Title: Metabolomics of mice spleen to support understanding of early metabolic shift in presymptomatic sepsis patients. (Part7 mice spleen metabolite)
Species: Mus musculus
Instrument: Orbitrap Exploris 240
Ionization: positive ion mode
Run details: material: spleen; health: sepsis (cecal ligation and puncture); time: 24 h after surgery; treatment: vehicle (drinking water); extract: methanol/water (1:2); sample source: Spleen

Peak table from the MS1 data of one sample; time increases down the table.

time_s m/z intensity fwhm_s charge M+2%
435 332.197 7.4e5 3 - -
435 127.015 5.5e5 3 - -
435 98.984 3.1e5 3 - -
435 235.154 2.0e5 4 - -
435 131.107 1.9e5 3 - -
436 613.429 7.3e5 3 - -
437 88.022 1.2e6 3 - -
437 179.107 9.8e5 5 - -
437 151.112 7.8e5 3 - -
437 179.961 5.9e5 3 - -
437 133.065 3.6e5 3 - -
437 201.089 3.1e5 3 - -
437 193.122 2.6e5 4 - -
437 142.123 2.4e5 3 - -
437 84.960 2.2e5 130 - -
437 837.031 1.6e5 5 - -
437 141.102 1.3e5 37 - -
437 211.094 9.4e5 3 - -
437 223.130 6.1e5 4 - -
437 203.128 5.9e5 3 - -
437 202.144 5.3e5 3 - -
437 171.102 5.1e5 3 - -
437 189.112 4.8e5 3 - -
437 133.101 4.5e5 3 - -
437 183.102 4.1e5 13 - -
437 93.070 4.1e5 3 - -
438 725.714 4.1e5 3 - -
438 123.117 3.6e5 10 - -
438 195.138 3.6e5 9 - -
439 137.096 1.6e5 5 - -
439 245.100 1.5e5 46 - -
440 227.125 1.3e6 4 - -
440 185.115 9.9e5 3 - -
440 155.107 8.4e5 7 - -
440 195.099 6.0e5 4 - -
440 83.086 5.5e5 3 - -
440 173.117 4.0e5 7 - -
440 109.101 3.5e5 16 - -
440 154.123 2.5e5 4 - -
440 187.133 2.1e5 3 - -
